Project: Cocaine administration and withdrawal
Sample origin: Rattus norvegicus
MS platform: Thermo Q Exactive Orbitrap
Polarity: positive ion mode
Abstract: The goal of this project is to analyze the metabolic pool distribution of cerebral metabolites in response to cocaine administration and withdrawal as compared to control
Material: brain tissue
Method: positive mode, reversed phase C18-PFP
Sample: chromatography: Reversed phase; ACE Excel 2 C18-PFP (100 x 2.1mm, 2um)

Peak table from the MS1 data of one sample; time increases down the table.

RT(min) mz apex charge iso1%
5.79 166.2 3.7e4 - -
5.79 649.6 3.4e4 - -
5.79 392.3 3.0e4 - -
5.80 315.2 4.0e4 - -
5.80 334.1 3.3e4 - -
5.81 462.4 1.1e5 - -
5.81 165.0 6.9e4 - -
5.81 332.0 6.4e4 - -
5.81 256.9 4.5e4 - -
5.81 187.1 3.4e4 - -
5.82 191.2 6.3e4 - -
5.82 200.2 4.1e4 - -
5.83 201.0 5.2e4 - -
5.84 744.5 5.3e4 1 42
5.84 808.3 3.6e4 - -
5.84 310.3 3.0e4 - -
5.84 648.9 2.8e4 - -
5.84 167.2 1.2e5 1 19
5.84 599.6 1.0e5 1 54
5.84 672.6 9.7e4 - -
5.84 375.0 5.9e4 - -
5.84 807.3 5.8e4 1 51
5.84 875.6 5.7e4 - -
5.84 374.1 5.4e4 - -
5.84 881.7 4.8e4 - -
5.84 632.4 4.5e4 - -
5.84 634.5 4.1e4 1 60
5.84 855.0 4.1e4 - -
5.84 602.4 3.8e4 - -
5.84 615.8 3.6e4 - -
5.84 927.6 3.5e4 - -
5.84 851.7 3.1e4 - -
5.84 703.5 3.0e4 1 66
5.84 698.5 2.8e4 - -
5.84 661.6 2.8e4 - -
5.85 377.0 7.0e4 - -
5.85 879.8 6.3e4 - -
5.85 633.4 5.2e4 - -
5.85 613.7 4.9e4 - -
5.85 598.4 4.6e4 - -
5.85 903.8 4.0e4 - -
5.85 639.7 3.9e4 - -
5.85 582.2 3.6e4 - -
5.85 606.5 3.6e4 - -
5.85 907.5 3.5e4 - -
5.85 924.5 3.0e4 - -
5.86 414.5 1.3e5 1 20
5.86 815.8 1.1e5 1 50
5.86 408.5 5.8e4 - -
5.86 284.4 4.6e4 - -
5.86 405.7 4.3e4 - -
5.86 882.1 4.0e4 - -
5.86 663.5 3.9e4 - -
5.86 793.2 3.5e4 1 46
5.87 855.6 9.2e4 - -
5.87 350.3 7.9e4 - -
5.87 355.3 7.5e4 1 33
5.87 593.4 5.5e4 - -
5.87 673.6 5.1e4 1 46
5.87 401.3 5.0e4 - -
5.87 333.3 3.4e4 - -
5.87 865.2 3.3e4 - -
5.87 730.5 3.2e4 - -
5.87 857.6 3.1e4 - -
5.87 441.4 3.0e4 - -
5.87 610.3 8.1e4 - -
5.87 373.1 4.4e4 - -
5.87 885.6 4.2e4 1 50
5.87 649.4 3.7e4 - -
5.87 402.2 3.2e4 - -
5.88 608.4 1.3e5 - -
5.88 305.3 5.7e4 - -
5.88 641.4 5.3e4 - -
5.88 283.2 4.8e4 - -
5.88 615.4 4.3e4 1 50
5.88 586.3 3.7e4 - -
5.88 623.4 3.6e4 - -
5.88 780.5 3.6e4 1 52
5.88 876.6 3.5e4 - -
5.88 901.7 3.5e4 - -
5.88 900.6 3.1e4 - -
5.89 621.2 1.0e5 1 46
5.89 609.4 9.2e4 - -
5.89 623.2 4.4e4 - -
5.89 927.0 4.3e4 - -
5.89 491.7 3.7e4 - -
5.89 587.5 3.5e4 - -
5.89 618.4 3.4e4 - -
5.89 933.7 3.2e4 - -
5.89 327.4 3.0e4 - -
5.89 624.3 2.9e4 - -
5.89 607.8 1.1e5 - -
5.89 368.7 8.6e4 - -
5.89 603.3 6.1e4 - -
5.89 619.3 5.8e4 - -
5.89 620.3 5.1e4 - -
5.89 848.6 3.5e4 - -
5.89 880.7 3.2e4 - -
5.89 995.8 3.0e4 - -
5.89 925.5 2.9e4 - -
5.89 640.5 2.8e4 - -
5.90 393.4 1.0e5 1 27
5.90 975.5 5.1e4 - -
5.90 686.3 3.1e4 - -
5.91 716.3 6.6e4 1 66
5.91 737.8 5.9e4 - -
5.91 387.3 5.5e4 - -
5.91 750.4 3.9e4 1 62
5.91 977.7 3.4e4 - -
5.91 854.5 3.3e4 - -
5.94 191.2 6.9e4 - -
5.94 160.3 4.8e4 - -
5.95 198.2 9.1e4 - -
5.95 181.0 8.6e4 - -
5.95 336.3 3.6e4 - -
5.96 882.6 5.8e4 1 58
5.96 196.9 3.5e4 - -
5.97 282.4 4.3e4 - -
5.97 882.1 3.6e4 - -
5.98 619.3 1.0e5 - -
5.98 453.4 8.2e4 - -
5.98 185.2 8.2e4 - -
5.98 802.0 8.1e4 - -
5.98 495.0 7.9e4 - -
5.98 827.6 5.2e4 1 46
5.98 459.2 3.6e4 - -
5.98 892.3 3.0e4 - -
5.99 409.2 9.8e4 - -
5.99 622.1 8.6e4 - -
5.99 264.9 7.4e4 1 26
5.99 153.2 4.9e4 - -
5.99 896.8 4.7e4 - -
5.99 603.6 4.5e4 - -
5.99 689.3 4.4e4 - -
5.99 510.2 4.1e4 1 50
5.99 264.3 4.0e4 - -
5.99 484.2 3.6e4 - -
5.99 425.5 3.5e4 - -
5.99 947.7 2.8e4 - -
5.99 909.0 2.8e4 - -
6.00 506.3 1.0e5 - -
6.00 896.4 8.7e4 - -
6.00 428.4 7.2e4 - -
6.00 819.7 5.4e4 1 30
6.00 898.0 5.4e4 - -
6.00 692.2 5.3e4 1 40
6.00 528.5 5.2e4 1 51
6.00 800.9 5.1e4 - -
6.00 900.9 5.0e4 - -
6.00 751.5 3.9e4 - -
6.00 605.5 3.7e4 - -
6.00 496.5 3.7e4 - -
6.00 694.2 3.6e4 1 66
6.00 749.6 3.3e4 - -
6.00 531.0 3.0e4 - -
6.00 507.3 1.2e5 1 32
6.00 691.1 5.8e4 - -
6.00 439.9 5.6e4 - -
6.00 688.3 5.1e4 - -
6.00 438.6 4.1e4 - -
6.00 408.6 3.9e4 - -
6.00 502.5 3.3e4 - -
6.00 534.6 3.3e4 - -
6.01 206.0 1.2e5 - -
6.01 758.1 4.1e4 - -
6.01 482.3 4.0e4 1 43
6.01 494.2 3.1e4 - -
6.01 316.1 3.1e4 - -
6.02 390.5 7.6e4 - -
6.02 757.0 4.8e4 - -
6.02 534.2 3.3e4 - -
6.02 535.6 2.8e4 - -
6.03 203.1 7.4e4 - -
6.03 312.3 7.1e4 - -
6.03 191.1 4.5e4 - -
6.03 392.3 4.2e4 - -
6.03 536.1 4.0e4 - -
6.03 192.7 3.7e4 - -
6.03 914.1 3.6e4 1 85
6.03 382.2 3.4e4 - -
6.03 593.4 3.3e4 - -
6.03 577.0 3.3e4 - -
6.03 358.6 3.2e4 - -
6.03 671.4 3.2e4 - -
6.03 552.5 3.0e4 - -
6.03 179.1 2.9e4 - -
6.03 538.3 2.8e4 - -
6.03 274.8 1.2e5 - -
6.03 334.8 9.7e4 1 20
6.03 314.7 9.7e4 - -
6.03 282.1 9.6e4 - -
6.03 300.7 8.7e4 - -
6.03 313.7 7.6e4 - -
6.03 251.1 6.5e4 - -
6.03 391.0 5.5e4 - -
6.03 254.9 5.5e4 - -
6.03 260.8 5.3e4 - -
6.03 271.0 5.2e4 - -
6.03 287.2 4.6e4 - -
6.03 424.6 4.3e4 - -
6.03 302.8 4.2e4 - -
6.03 317.9 4.1e4 - -
6.03 193.0 3.4e4 - -
6.03 566.2 3.3e4 - -
6.03 550.7 3.2e4 - -
6.03 738.2 3.2e4 - -
6.03 707.8 3.2e4 - -
6.03 481.8 3.1e4 - -
6.03 565.5 3.0e4 - -
6.03 354.5 2.9e4 - -
6.03 306.8 2.8e4 - -
6.04 288.9 1.2e5 1 19
6.04 288.1 8.4e4 - -
6.04 274.4 8.0e4 - -
6.04 160.4 6.4e4 - -
6.04 256.2 5.5e4 - -
6.04 242.9 5.4e4 - -
6.04 273.0 4.6e4 - -
6.04 248.9 3.7e4 - -
6.04 229.1 3.7e4 - -
6.05 260.1 3.7e4 - -
6.05 316.8 3.7e4 - -
6.05 438.1 3.6e4 - -
6.05 231.0 3.4e4 - -
6.05 577.8 2.9e4 - -
6.05 383.0 2.8e4 - -
6.05 610.3 9.1e4 1 43
6.05 871.9 9.0e4 - -
6.05 262.9 8.2e4 - -
6.05 286.2 3.9e4 - -
6.05 760.0 3.6e4 - -
6.05 311.6 3.2e4 - -
6.05 356.8 3.1e4 - -
6.05 761.0 3.0e4 - -
6.05 244.9 3.0e4 - -
6.05 354.9 2.8e4 - -
6.06 300.1 5.2e4 - -
6.06 923.5 4.4e4 1 49
6.06 759.0 3.6e4 - -
6.06 602.1 3.2e4 - -
6.07 757.1 5.4e4 - -
6.09 281.5 3.6e4 - -
6.10 608.3 1.2e5 - -
6.12 607.6 5.2e4 - -
6.12 192.1 3.2e4 - -
6.13 609.4 7.1e4 - -
6.13 410.5 6.7e4 - -
6.13 922.5 6.1e4 - -
6.13 612.3 5.6e4 1 56
6.13 414.0 4.2e4 - -
6.13 414.9 3.8e4 - -
6.13 639.9 3.4e4 - -
6.13 896.4 3.3e4 - -
6.13 696.1 3.2e4 - -
6.13 658.2 2.8e4 1 60
6.14 393.2 7.9e4 - -
6.14 662.6 6.1e4 1 62
6.14 846.5 6.0e4 1 60
6.14 412.9 5.8e4 - -
6.14 660.3 4.7e4 1 36
6.14 412.0 4.1e4 - -
6.14 654.9 4.0e4 1 52
6.14 690.0 3.8e4 1 39
6.14 671.5 3.8e4 1 56
6.14 404.9 3.7e4 - -
6.14 403.0 3.3e4 - -
6.14 693.8 3.0e4 - -
6.14 687.4 3.0e4 - -
6.15 104.2 8.1e4 - -
6.15 402.4 5.8e4 - -
6.15 282.1 5.4e4 - -
6.15 410.0 4.8e4 - -
6.15 591.3 4.3e4 - -
6.15 520.4 4.2e4 - -
6.15 604.4 3.5e4 - -
6.15 494.4 3.1e4 - -
6.17 986.0 6.1e4 - -
6.18 338.4 8.1e4 1 28
6.18 300.4 6.3e4 - -
6.18 532.2 4.4e4 1 43
6.18 606.3 3.4e4 - -
6.18 419.1 3.0e4 - -
6.18 313.3 2.9e4 - -
6.18 268.1 4.5e4 - -
6.18 669.2 4.0e4 - -
6.20 602.4 3.4e4 - -
6.21 195.0 4.1e4 - -
6.21 254.6 5.4e4 - -
6.21 312.9 3.6e4 - -
6.22 141.2 7.1e4 - -
6.22 898.5 6.1e4 1 72
6.22 300.0 5.8e4 - -
6.22 636.2 3.4e4 - -
6.23 484.1 3.5e4 - -
6.23 314.2 6.9e4 - -
6.23 368.7 4.7e4 - -
6.23 749.1 4.1e4 1 50
6.24 155.1 8.5e4 - -
6.24 200.2 4.3e4 - -
6.24 218.1 3.3e4 - -
6.24 290.0 2.9e4 - -
6.24 262.0 2.8e4 - -
6.25 314.8 4.6e4 - -
6.25 282.0 4.5e4 - -
6.25 700.1 4.3e4 - -
6.25 297.9 4.1e4 - -
6.26 253.0 3.6e4 - -
6.26 297.1 3.5e4 - -
6.26 227.1 2.9e4 - -
6.26 254.1 2.9e4 - -
6.27 200.8 1.3e5 - -
6.27 167.1 1.1e5 - -
6.27 450.3 8.4e4 - -
6.27 328.9 7.5e4 - -
6.27 288.8 6.0e4 - -
6.27 332.7 4.9e4 - -
6.27 303.9 4.9e4 - -
6.27 318.7 4.6e4 - -
6.27 223.1 4.4e4 - -
6.27 330.8 4.4e4 - -
6.27 265.0 4.2e4 - -
6.27 219.0 3.5e4 - -
6.27 320.7 3.4e4 - -
6.27 322.7 3.3e4 - -
6.27 281.0 3.2e4 - -
6.27 88.2 3.2e4 - -
6.27 306.9 3.2e4 - -
6.27 319.8 3.2e4 - -
6.27 317.9 3.1e4 - -
6.27 521.8 3.0e4 - -
6.27 212.7 1.3e5 - -
6.27 177.0 1.2e5 - -
6.27 105.1 6.2e4 - -
6.27 254.9 5.8e4 - -
6.27 202.0 4.5e4 - -
6.27 216.2 4.0e4 - -
6.27 306.0 3.6e4 - -
6.27 524.3 3.5e4 - -
6.27 237.1 3.4e4 - -
6.27 261.0 3.3e4 - -
6.27 277.0 2.9e4 - -
6.28 116.2 1.1e5 - -
6.28 172.2 9.1e4 - -
6.28 286.2 3.9e4 - -
6.28 221.2 3.7e4 - -
6.28 128.2 3.3e4 - -
6.28 380.5 2.8e4 - -
6.29 95.5 6.0e4 - -
6.29 98.0 4.7e4 - -
6.29 234.0 4.5e4 - -
6.29 266.0 3.2e4 - -
6.29 304.9 2.9e4 - -
6.29 252.1 2.9e4 - -
6.29 212.0 1.1e5 - -
6.29 279.0 4.6e4 - -
6.29 123.2 3.9e4 - -
6.29 293.0 3.5e4 - -
6.30 224.0 5.5e4 - -
6.30 220.1 4.8e4 - -
6.30 204.2 4.7e4 - -
6.30 296.8 3.6e4 - -
6.30 440.3 2.9e4 - -
6.31 294.9 8.3e4 - -
6.31 295.9 6.0e4 - -
6.31 207.0 4.2e4 - -
6.31 198.0 1.2e5 - -
6.31 193.2 5.2e4 - -
6.31 308.9 3.5e4 - -
6.31 279.9 3.3e4 - -
6.31 302.9 2.9e4 - -
6.33 194.0 1.4e5 - -
6.33 210.9 5.8e4 - -
6.33 200.0 5.5e4 - -
6.33 309.8 3.7e4 - -
6.33 293.9 3.0e4 - -
6.33 310.9 2.8e4 - -
6.33 225.0 2.8e4 - -
6.38 205.0 4.1e4 - -
6.44 95.5 9.5e4 - -
6.75 96.3 3.7e4 - -
